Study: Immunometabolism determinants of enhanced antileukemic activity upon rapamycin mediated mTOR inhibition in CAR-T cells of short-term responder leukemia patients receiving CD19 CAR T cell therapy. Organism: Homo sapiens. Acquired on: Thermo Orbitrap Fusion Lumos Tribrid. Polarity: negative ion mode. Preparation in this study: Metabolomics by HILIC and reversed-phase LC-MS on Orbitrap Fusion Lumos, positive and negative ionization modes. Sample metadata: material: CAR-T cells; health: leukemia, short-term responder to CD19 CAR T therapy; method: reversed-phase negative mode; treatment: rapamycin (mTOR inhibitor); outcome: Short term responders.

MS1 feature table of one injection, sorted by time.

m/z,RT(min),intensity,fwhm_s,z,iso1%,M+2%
179.892,1.23,1.8e5,5,-,-,-
259.859,1.23,1.7e5,4,-,-,-
219.839,1.23,9.9e4,13,-,-,-
274.840,1.23,7.9e4,5,-,-,-
138.915,1.23,7.6e4,5,-,-,-
235.832,1.24,4.2e5,3,-,-,-
138.890,1.24,2.1e5,7,-,-,-
237.830,1.24,7.7e4,2,-,-,-
345.080,1.25,2.2e5,6,-,-,-
172.900,1.25,1.1e5,8,-,-,-
177.837,1.25,9.6e4,8,-,-,-
154.869,1.26,5.3e5,9,-,-,-
169.834,1.26,2.6e5,5,-,-,-
167.837,1.26,2.0e5,5,-,-,-
225.829,1.26,1.8e5,12,-,-,-
213.803,1.26,1.6e5,6,-,-,-
171.832,1.26,1.4e5,5,-,-,-
255.816,1.26,1.0e5,7,-,-,-
446.675,1.26,9.2e4,8,-,-,-
263.803,1.26,8.4e4,7,-,-,-
444.678,1.26,7.8e4,8,-,-,-
156.866,1.27,3.3e5,10,-,-,-
173.843,1.27,2.8e5,8,-,-,-
175.840,1.27,2.7e5,8,-,-,-
425.082,1.27,1.7e5,5,-,-,-
210.809,1.27,1.7e5,7,-,-,-
208.812,1.27,1.1e5,6,-,-,-
195.820,1.28,2.2e5,10,-,-,-
229.012,1.28,1.5e5,13,-,-,-
178.834,1.28,1.3e5,9,-,-,-
108.902,1.28,9.6e4,11,-,-,-
125.874,1.29,4.5e5,4,-,-,-
214.884,1.29,8.5e4,13,-,-,-
316.708,1.30,2.6e5,8,1,12,68
195.803,1.31,3.5e5,5,-,-,-
170.848,1.31,1.8e5,11,-,-,-
241.759,1.31,1.3e5,7,-,-,-
132.901,1.32,5.8e5,3,-,-,-
161.850,1.32,3.3e5,16,-,-,-
420.023,1.32,2.9e5,5,1,10,-
178.879,1.32,1.9e5,10,-,-,-
314.712,1.32,1.7e5,8,-,-,-
195.798,1.32,1.2e5,8,-,-,-
206.870,1.32,1.0e5,11,-,-,-
243.756,1.32,9.6e4,7,-,-,-
195.832,1.32,8.3e4,8,-,-,-
420.651,1.32,8.3e4,10,-,-,-
230.851,1.32,8.0e4,11,-,-,-
439.088,1.33,6.7e5,5,1,14,-
380.005,1.33,1.4e5,5,-,-,-
442.005,1.33,1.1e5,5,-,-,-
165.844,1.33,1.0e5,16,-,-,-
226.086,1.33,9.6e4,8,-,-,-
138.921,1.33,9.2e4,12,-,-,-
203.799,1.34,5.0e5,9,-,-,-
181.839,1.34,3.5e5,8,-,-,-
163.847,1.34,3.0e5,16,-,-,-
203.844,1.34,2.1e5,16,-,-,-
199.801,1.35,6.7e5,3,-,-,-
197.798,1.35,3.7e5,9,-,-,-
197.817,1.35,3.1e5,8,-,-,-
188.867,1.35,1.8e5,17,-,-,-
158.847,1.35,1.6e5,10,-,-,-
197.822,1.35,1.6e5,8,-,-,-
202.803,1.35,1.4e5,8,-,-,-
180.876,1.35,1.3e5,11,-,-,-
161.843,1.35,1.1e5,10,-,-,-
197.825,1.35,1.0e5,10,-,-,-
190.863,1.35,9.8e4,18,-,-,-
159.879,1.35,9.8e4,9,-,-,-
156.895,1.35,8.5e4,24,-,-,-
146.867,1.35,8.2e4,8,-,-,-
144.870,1.35,7.9e4,7,-,-,-
166.836,1.36,2.5e5,8,-,-,-
168.851,1.36,1.6e5,8,1,15,-
154.899,1.36,1.2e5,10,-,-,-
168.833,1.36,1.0e5,8,-,-,-
226.840,1.36,9.8e4,12,-,-,-
222.843,1.37,2.1e5,13,-,-,-
297.734,1.37,1.5e5,9,1,16,54
295.737,1.37,1.5e5,8,-,-,-
212.887,1.37,1.3e5,13,-,-,-
304.708,1.37,7.7e4,6,-,-,-
124.992,1.38,2.6e5,4,-,-,-
254.854,1.38,1.0e5,11,-,-,-
224.840,1.38,9.0e4,12,-,-,-
176.885,1.38,7.8e4,12,-,-,-
434.580,1.38,7.8e4,3,-,-,-
413.651,1.39,6.3e5,3,-,-,-
411.654,1.39,5.7e5,3,-,-,-
441.683,1.39,4.7e5,3,-,-,-
415.648,1.39,4.1e5,3,-,-,-
439.686,1.39,4.0e5,4,-,-,-
241.794,1.39,2.9e5,10,-,-,-
443.680,1.39,2.8e5,3,-,-,-
409.658,1.39,2.6e5,3,-,-,-
196.843,1.39,2.3e5,3,-,-,-
167.014,1.39,2.1e5,4,-,-,-
174.887,1.39,2.0e5,12,-,-,-
417.645,1.39,1.8e5,3,-,-,-
279.768,1.39,1.7e5,9,-,-,-
437.689,1.39,1.7e5,3,-,-,-
243.791,1.39,1.6e5,11,-,-,-
198.840,1.39,1.5e5,3,-,-,-
321.761,1.39,1.3e5,7,-,-,-
194.875,1.39,1.3e5,16,-,-,-
387.116,1.39,1.3e5,4,-,-,-
224.828,1.39,1.1e5,4,-,-,-
181.948,1.39,1.1e5,3,-,-,-
341.110,1.39,1.1e5,7,-,-,-
222.831,1.39,1.0e5,4,-,-,-
445.677,1.39,1.0e5,4,-,-,-
323.758,1.39,9.4e4,5,-,-,-
418.607,1.39,8.2e4,3,-,-,-
416.609,1.39,7.9e4,4,-,-,-
314.737,1.39,7.7e4,9,-,-,-
119.947,1.39,7.7e4,4,-,-,-
126.905,1.40,4.6e5,4,-,-,-
172.868,1.40,8.9e4,15,-,-,-
186.866,1.41,1.7e5,24,-,-,-
170.871,1.41,1.5e5,15,-,-,-
187.874,1.41,1.4e5,12,-,-,-
126.881,1.41,9.2e4,14,-,-,-
231.864,1.42,5.1e5,8,-,-,-
152.003,1.42,2.8e5,5,-,-,-
233.861,1.42,1.7e5,8,-,-,-
277.771,1.42,1.7e5,10,1,17,-
190.905,1.42,1.0e5,10,-,-,-
128.882,1.42,7.8e4,8,-,-,-
290.089,1.43,1.5e5,5,-,-,-
199.899,1.43,1.4e5,8,-,-,-
332.797,1.43,9.5e4,8,-,-,-
189.871,1.43,9.1e4,14,-,-,-
197.895,1.43,7.7e4,8,-,-,-
188.908,1.44,2.2e5,10,-,-,-
348.791,1.44,7.5e4,8,-,-,-
247.858,1.45,8.5e4,8,-,-,-
197.902,1.46,3.5e5,8,-,-,-
180.900,1.47,2.0e5,9,-,-,-
251.822,1.47,1.5e5,9,-,-,-
164.927,1.47,1.0e5,14,-,-,-
227.895,1.48,4.7e5,9,-,-,-
342.825,1.48,1.7e5,7,-,-,-
136.910,1.48,1.3e5,9,-,-,-
136.895,1.48,1.2e5,8,-,-,-
309.880,1.48,1.0e5,6,-,-,-
223.902,1.48,9.8e4,9,-,-,-
285.909,1.48,9.8e4,6,-,-,-
358.820,1.48,8.5e4,8,-,-,-
352.854,1.49,3.1e5,6,1,8,-
261.851,1.49,2.9e5,7,1,14,-
239.903,1.49,1.4e5,6,-,-,-
204.902,1.49,1.4e5,8,-,-,-
125.873,1.50,5.8e5,16,-,-,-
127.870,1.50,3.8e5,19,-,-,-
164.957,1.50,3.5e5,16,-,-,-
231.932,1.50,1.7e5,44,-,-,-
219.863,1.50,1.6e5,13,-,-,-
229.874,1.50,1.2e5,8,-,-,-
221.903,1.50,1.2e5,7,-,-,-
267.848,1.50,1.1e5,7,-,-,-
213.873,1.50,9.4e4,13,-,-,-
275.880,1.50,8.3e4,8,-,-,-
257.819,1.51,6.8e5,8,-,-,-
255.822,1.51,6.7e5,8,-,-,-
219.846,1.51,2.5e5,8,-,-,-
259.816,1.51,2.3e5,8,-,-,-
221.842,1.51,1.8e5,7,-,-,-
265.851,1.51,1.7e5,7,-,-,-
163.898,1.51,1.7e5,5,-,-,-
119.908,1.51,1.4e5,5,-,-,-
115.004,1.51,1.1e5,6,-,-,-
307.856,1.51,7.8e4,7,-,-,-
135.902,1.52,3.6e5,14,-,-,-
153.869,1.52,2.6e5,4,-,-,-
155.866,1.52,1.6e5,4,-,-,-
137.899,1.52,1.2e5,15,-,-,-
115.921,1.53,6.3e5,19,-,-,-
159.860,1.53,3.4e5,19,-,-,-
275.088,1.53,9.6e4,5,-,-,-
162.894,1.53,8.6e4,25,-,-,-
284.963,1.54,6.5e5,4,-,-,-
286.960,1.54,6.1e5,4,1,6,31
248.987,1.54,4.1e5,5,-,-,-
136.892,1.54,3.2e5,8,-,-,-
250.984,1.54,2.5e5,5,-,-,-
321.016,1.54,2.4e5,7,-,-,-
216.854,1.54,1.7e5,32,-,-,-
189.034,1.54,1.1e5,4,-,-,-
135.895,1.54,1.0e5,10,-,-,-
344.975,1.54,9.3e4,6,-,-,-
253.991,1.54,8.1e4,7,-,-,-
259.016,1.55,3.4e5,5,-,-,-
268.031,1.55,1.7e5,5,-,-,-
275.010,1.55,7.9e4,7,-,-,-
141.913,1.56,6.2e5,4,-,-,-
207.044,1.56,6.0e5,4,-,-,-
260.023,1.56,3.8e5,5,-,-,-
310.987,1.56,2.9e5,5,-,-,-
122.894,1.56,2.0e5,7,-,-,-
